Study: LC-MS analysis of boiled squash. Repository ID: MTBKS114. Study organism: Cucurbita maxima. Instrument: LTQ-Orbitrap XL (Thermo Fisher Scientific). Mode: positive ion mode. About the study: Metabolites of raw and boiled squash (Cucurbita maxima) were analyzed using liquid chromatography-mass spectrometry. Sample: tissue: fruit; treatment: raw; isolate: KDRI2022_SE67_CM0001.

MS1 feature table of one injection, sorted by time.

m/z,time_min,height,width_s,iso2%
264.137,4.12,1.0e5,21,44
208.191,4.15,1.0e5,154,-
204.220,4.15,8.2e4,22,-
186.196,4.18,1.9e5,22,-
115.123,4.18,1.4e5,16,-
102.115,4.23,5.9e5,22,-
267.143,4.23,3.2e5,34,-
203.227,4.23,1.0e5,18,-
176.032,4.23,7.4e4,70,-
146.165,4.26,7.1e5,5,-
235.174,4.28,1.2e5,11,-
235.186,4.28,1.1e5,32,-
129.139,4.34,3.0e5,29,-
204.027,4.34,1.3e5,75,-
160.181,4.36,1.8e5,14,-
102.128,4.39,2.4e5,37,-
112.112,4.39,1.5e5,16,-
231.218,4.42,1.3e5,16,-
184.181,4.47,3.6e5,16,-
107.107,4.47,8.2e4,14,-
243.218,4.50,2.3e5,14,-
102.091,4.52,2.1e5,11,-
141.959,4.52,1.9e5,37,-
235.175,4.55,1.1e5,22,-
257.233,4.55,9.6e4,11,-
110.008,4.58,9.8e4,7,-
153.033,4.63,6.0e5,6,-
128.019,4.63,5.4e5,6,-
111.009,4.63,3.3e5,6,-
112.006,4.63,3.2e5,6,-
169.046,4.63,3.0e5,5,-
167.013,4.66,6.9e5,5,-
547.935,4.66,4.3e5,11,-
548.604,4.66,2.4e5,13,-
235.185,4.66,1.2e5,43,-
239.016,4.69,3.3e5,21,30
311.969,4.69,2.1e5,21,-
216.000,4.69,9.8e4,21,-
262.933,4.69,9.5e4,8,-
151.031,4.71,3.9e5,9,-
126.528,4.71,1.3e5,8,-
313.967,4.71,9.9e4,21,-
140.526,4.73,1.0e5,13,-
470.911,4.76,1.6e5,11,-
386.921,4.76,1.2e5,18,-
287.959,4.76,1.2e5,14,-
563.340,4.76,1.1e5,19,-
524.903,4.76,1.0e5,16,-
396.960,4.76,9.9e4,11,-
546.416,4.76,9.9e4,10,-
151.045,4.76,9.5e4,18,-
182.953,4.76,8.6e4,14,-
447.933,4.76,7.7e4,10,-
147.558,4.76,7.3e4,18,-
139.527,4.78,2.7e5,16,-
412.920,4.78,2.2e5,14,21
468.914,4.78,2.0e5,14,-
296.943,4.78,1.4e5,14,-
174.025,4.78,1.3e5,13,-
469.914,4.78,1.1e5,13,-
265.008,4.78,1.1e5,11,-
540.881,4.78,9.6e4,12,-
585.892,4.78,9.0e4,11,-
245.995,4.78,8.6e4,11,-
432.936,4.78,8.3e4,13,-
288.956,4.78,7.8e4,14,-
554.899,4.78,7.8e4,13,-
219.984,4.78,7.3e4,14,-
670.876,4.78,7.2e4,16,-
383.929,4.81,4.2e5,11,-
498.906,4.81,3.2e5,13,35
562.336,4.81,2.8e5,24,-
202.971,4.81,2.6e5,13,-
146.030,4.81,2.0e5,14,-
129.040,4.81,1.9e5,10,-
582.894,4.81,1.6e5,11,-
583.894,4.81,1.5e5,13,-
269.994,4.81,1.4e5,13,-
187.056,4.81,1.3e5,10,-
130.965,4.81,1.3e5,13,-
417.439,4.81,1.1e5,13,-
460.932,4.81,9.7e4,9,-
192.062,4.81,9.7e4,14,-
610.889,4.81,9.6e4,13,75
243.959,4.81,9.3e4,13,-
533.918,4.81,8.6e4,11,-
138.511,4.81,8.5e4,14,-
540.407,4.81,8.2e4,11,-
102.536,4.81,8.2e4,13,-
425.928,4.81,7.3e4,13,-
283.026,4.83,6.4e5,14,22
197.041,4.83,5.5e5,14,13
280.993,4.83,4.7e5,13,17
284.046,4.83,4.4e5,14,28
157.015,4.83,4.0e5,14,-
400.939,4.83,3.3e5,11,47
183.061,4.83,3.3e5,13,-
398.906,4.83,2.9e5,12,44
227.984,4.83,2.4e5,14,-
395.960,4.83,2.0e5,11,-
427.949,4.83,2.0e5,13,-
418.438,4.83,2.0e5,12,-
439.932,4.83,1.9e5,13,47
142.035,4.83,1.9e5,14,-
512.886,4.83,1.8e5,10,-
171.067,4.83,1.7e5,13,-
119.014,4.83,1.7e5,14,-
532.918,4.83,1.5e5,10,-
531.920,4.83,1.5e5,10,-
185.023,4.83,1.3e5,12,-
252.984,4.83,1.3e5,13,-
224.986,4.83,1.3e5,6,-
165.051,4.83,1.2e5,14,-
255.944,4.83,1.2e5,9,-
514.883,4.83,1.2e5,13,-
110.006,4.83,1.2e5,9,-
537.935,4.83,1.2e5,13,88
518.921,4.83,1.2e5,10,-
366.965,4.83,1.1e5,11,-
483.918,4.83,1.0e5,9,-
253.983,4.83,9.9e4,9,-
513.887,4.83,9.7e4,10,-
312.970,4.83,9.5e4,21,-
243.020,4.83,9.4e4,11,-
540.907,4.83,9.2e4,10,-
367.963,4.83,8.9e4,12,-
475.928,4.83,8.9e4,11,-
213.018,4.83,8.7e4,12,-
474.930,4.83,8.7e4,9,-
427.901,4.83,8.6e4,7,-
369.924,4.83,8.3e4,9,-
140.028,4.83,8.1e4,13,-
297.042,4.83,7.9e4,14,-
110.017,4.83,7.4e4,7,-
263.933,4.85,6.9e5,10,60
123.040,4.85,5.5e5,14,13
114.988,4.85,5.1e5,11,-
496.909,4.85,5.0e5,13,-
257.977,4.85,4.8e5,13,-
384.925,4.85,4.8e5,14,-
132.998,4.85,4.2e5,14,-
410.923,4.85,4.1e5,14,-
353.947,4.85,4.0e5,14,30
143.997,4.85,3.6e5,15,-
304.960,4.85,2.9e5,10,-
497.909,4.85,2.9e5,13,-
218.984,4.85,2.8e5,14,-
201.974,4.85,2.6e5,14,-
269.011,4.85,2.4e5,14,-
216.951,4.85,2.4e5,14,-
149.597,4.85,2.4e5,9,-
286.958,4.85,2.3e5,14,-
267.929,4.85,2.3e5,10,-
126.990,4.85,2.3e5,13,-
411.924,4.85,2.1e5,11,-
312.920,4.85,2.1e5,12,-
306.956,4.85,2.0e5,10,-
192.976,4.85,1.9e5,10,-
130.522,4.85,1.9e5,16,-
105.003,4.85,1.7e5,13,-
426.900,4.85,1.6e5,13,-
129.979,4.85,1.6e5,12,-
355.980,4.85,1.6e5,12,-
451.950,4.85,1.4e5,11,-
187.081,4.85,1.4e5,14,-
546.916,4.85,1.2e5,11,-
584.891,4.85,1.2e5,13,-
417.939,4.85,1.2e5,11,-
194.975,4.85,1.1e5,12,-
260.010,4.85,1.1e5,14,-
397.957,4.85,1.1e5,12,-
153.948,4.85,1.0e5,13,-
314.953,4.85,9.4e4,14,-
539.408,4.85,9.2e4,9,-
125.988,4.85,8.7e4,15,-
483.417,4.85,8.6e4,9,-
425.428,4.85,8.3e4,10,-
381.462,4.85,8.2e4,13,-
471.911,4.85,7.2e4,14,-
170.047,4.88,3.8e5,18,-
149.953,4.88,3.7e5,13,-
190.979,4.88,3.0e5,13,-
151.950,4.88,2.1e5,13,-
255.939,4.88,2.0e5,10,-
251.160,4.88,1.4e5,9,-
308.955,4.88,1.2e5,9,-
220.981,4.88,9.8e4,13,-
298.187,4.88,9.5e4,6,-
127.003,4.88,8.0e4,13,-
128.022,4.88,7.3e4,9,-
129.021,4.90,5.2e5,8,-
197.990,4.90,1.7e5,8,-
262.934,4.90,8.3e4,6,-
215.993,4.93,1.2e5,9,-
240.180,4.93,8.1e4,24,-
235.175,4.95,9.0e4,22,-
548.269,4.98,4.7e5,31,-
141.959,4.98,2.6e5,24,-
235.185,4.98,9.9e4,18,-
182.985,5.01,2.2e5,25,-
411.203,5.01,2.0e5,31,-
411.454,5.01,1.9e5,14,-
208.191,5.01,1.0e5,24,-
548.936,5.01,9.8e4,10,-
1146.754,5.03,4.6e5,19,-
102.128,5.03,2.1e5,25,-
1148.761,5.03,1.3e5,18,-
117.594,5.03,7.2e4,16,-
158.003,5.06,6.3e5,24,-
188.110,5.06,8.0e4,25,-
102.091,5.09,2.0e5,21,-
130.086,5.09,1.8e5,7,-
391.284,5.09,1.3e5,21,-
132.004,5.09,1.2e5,21,-
102.115,5.09,8.8e4,19,-
234.181,5.12,4.2e5,19,-
131.081,5.12,1.6e5,7,-
163.133,5.12,8.8e4,22,-
818.412,5.12,7.6e4,18,-
195.088,5.14,6.5e5,13,-
215.088,5.14,3.0e5,8,11
191.121,5.14,1.1e5,24,-
129.102,5.14,1.1e5,5,-
163.108,5.14,1.0e5,10,-
133.097,5.17,3.5e5,9,-
293.218,5.17,1.9e5,8,-
161.128,5.17,1.1e5,19,-
315.188,5.17,8.7e4,6,-
148.110,5.17,8.5e4,9,-
235.174,5.17,7.5e4,25,-
119.082,5.20,2.3e5,9,-
309.165,5.20,2.3e5,8,-
540.612,5.20,2.0e5,16,-
1101.696,5.20,1.2e5,19,30
129.102,5.20,1.2e5,6,-
213.207,5.20,1.1e5,9,-
342.139,5.22,3.2e5,8,-
131.084,5.22,1.6e5,8,-
147.110,5.22,1.1e5,6,-
185.069,5.25,3.9e5,8,-
132.079,5.25,1.0e5,8,-
223.024,5.27,6.3e5,6,-
124.923,5.27,6.1e5,8,-
169.037,5.27,3.0e5,9,-
306.986,5.27,2.8e5,8,-
829.393,5.27,1.9e5,8,-
208.991,5.27,1.1e5,6,-
225.023,5.27,9.4e4,6,-
848.371,5.27,8.8e4,6,-
131.085,5.27,8.2e4,8,-
204.220,5.27,7.9e4,20,-
290.954,5.30,6.0e5,6,-
374.916,5.30,3.3e5,6,-
390.947,5.30,2.5e5,6,-
458.877,5.30,2.4e5,6,-
647.237,5.30,2.2e5,8,-
283.036,5.30,9.9e4,6,-
267.005,5.30,8.5e4,8,-
1139.652,5.32,7.3e5,20,23
794.616,5.32,2.0e5,6,-
464.834,5.32,1.7e5,9,-
380.872,5.32,1.5e5,9,-
548.795,5.32,1.2e5,9,-
632.756,5.32,1.0e5,9,-
396.903,5.32,9.0e4,6,-
480.865,5.32,7.2e4,8,-
310.809,5.35,2.8e5,6,-
616.675,5.35,1.3e5,9,-
209.105,5.35,1.2e5,22,-
405.868,5.35,7.2e4,6,-
806.529,5.37,7.2e5,9,83
640.603,5.37,6.4e5,6,-
890.490,5.37,4.6e5,9,105
812.485,5.37,4.5e5,6,-
176.885,5.37,4.0e5,8,-
597.624,5.37,3.8e5,6,-
240.082,5.37,3.1e5,13,-
594.646,5.37,3.1e5,6,-
350.764,5.37,2.8e5,6,-
636.626,5.37,2.8e5,6,-
196.868,5.37,2.6e5,8,-
678.607,5.37,2.5e5,6,-
593.647,5.37,2.4e5,6,-
765.547,5.37,2.4e5,6,-
980.408,5.37,2.3e5,6,-
635.627,5.37,2.1e5,6,-
558.640,5.37,2.1e5,6,-
551.666,5.37,2.1e5,6,-
364.791,5.37,2.1e5,9,-
552.665,5.37,2.1e5,6,-
679.606,5.37,2.1e5,6,-
484.689,5.37,2.0e5,6,-
726.563,5.37,2.0e5,6,-
810.523,5.37,1.7e5,6,-
280.830,5.37,1.7e5,8,-
642.601,5.37,1.7e5,6,-
467.704,5.37,1.6e5,6,-
468.723,5.37,1.6e5,9,-
384.761,5.37,1.5e5,9,-
216.838,5.37,1.4e5,6,-
454.709,5.37,1.3e5,6,-
245.115,5.37,1.2e5,24,-
300.800,5.37,1.2e5,6,-
706.593,5.37,1.1e5,6,-
176.882,5.37,9.2e4,8,-
790.555,5.37,8.3e4,6,-
634.647,5.40,7.2e5,11,-
976.449,5.40,3.1e5,6,37
974.452,5.40,2.8e5,6,-
720.588,5.40,2.7e5,6,-
677.608,5.40,2.2e5,6,-
448.752,5.40,1.8e5,9,-
762.569,5.40,1.8e5,6,-
719.589,5.40,1.6e5,6,-
552.684,5.40,1.6e5,11,-
532.714,5.40,1.4e5,11,-
933.470,5.40,1.2e5,6,-
287.162,5.40,1.2e5,16,-
429.240,5.40,1.2e5,25,-
846.530,5.40,1.1e5,6,-
805.549,5.40,1.1e5,6,-
1058.413,5.40,1.0e5,6,-
761.570,5.40,9.0e4,6,-
189.052,5.40,8.7e4,14,-
203.219,5.40,7.3e4,15,-
184.019,5.40,7.2e4,21,-
884.534,5.42,6.3e5,6,98
970.493,5.42,5.2e5,6,-
968.495,5.42,4.9e5,7,-
1052.456,5.42,3.6e5,7,-
1054.454,5.42,3.6e5,7,-
1138.416,5.42,3.1e5,7,-
843.552,5.42,2.4e5,6,-
720.606,5.42,2.2e5,9,-
888.528,5.42,2.0e5,9,-
972.492,5.42,2.0e5,12,-
675.629,5.42,1.9e5,7,-
636.645,5.42,1.8e5,11,-
630.671,5.42,1.8e5,13,-
804.568,5.42,1.8e5,11,-
759.591,5.42,1.6e5,7,-
1056.454,5.42,1.4e5,13,-
760.589,5.42,1.4e5,7,-
674.630,5.42,1.4e5,7,-
591.667,5.42,1.4e5,7,-
700.637,5.42,1.1e5,11,-
201.089,5.42,1.1e5,24,-
1136.418,5.45,2.5e5,10,-
883.554,5.45,2.1e5,4,-
672.651,5.45,1.9e5,10,-
841.573,5.45,1.8e5,4,-
757.611,5.45,1.6e5,4,-
1008.499,5.45,1.5e5,9,-
1051.478,5.45,1.5e5,7,-
925.535,5.45,1.4e5,4,-
1092.458,5.45,1.4e5,7,-
967.518,5.45,1.2e5,7,-
276.871,5.45,1.2e5,7,-
1010.492,5.45,1.1e5,4,-
1135.439,5.45,8.4e4,7,-
234.037,5.45,8.4e4,21,-
274.873,5.47,5.0e5,10,-
1130.462,5.47,4.0e5,7,-
526.757,5.47,3.7e5,10,-
966.535,5.47,3.6e5,7,-
190.912,5.47,3.6e5,10,-
442.796,5.47,3.5e5,10,-
358.835,5.47,3.3e5,10,-
610.719,5.47,2.8e5,7,-
694.680,5.47,2.5e5,7,-
778.642,5.47,2.1e5,12,-
1214.424,5.47,1.9e5,7,-
862.603,5.47,1.8e5,7,-
528.755,5.47,1.8e5,7,-
668.673,5.47,1.7e5,7,-
696.678,5.47,1.4e5,7,-
290.855,5.47,1.4e5,9,-
864.601,5.47,1.4e5,7,-
780.640,5.47,1.4e5,7,-
612.717,5.47,1.3e5,7,-
206.891,5.47,1.3e5,6,-
948.563,5.47,1.2e5,7,-
360.833,5.47,9.5e4,7,-
913.570,5.47,9.1e4,6,-
754.136,5.47,8.8e4,7,-
1046.500,5.50,7.2e5,9,-
753.634,5.50,6.1e5,9,-
1132.460,5.50,5.2e5,9,34
626.789,5.50,5.0e5,6,-
710.750,5.50,4.8e5,7,-
798.611,5.50,4.8e5,9,-
882.573,5.50,4.7e5,7,-
921.557,5.50,4.4e5,7,-
838.595,5.50,4.3e5,7,-
794.711,5.50,4.0e5,6,-
630.689,5.50,3.9e5,9,-
878.673,5.50,3.7e5,6,-
836.596,5.50,3.5e5,7,-
962.634,5.50,3.2e5,6,-
1005.519,5.50,2.9e5,7,54
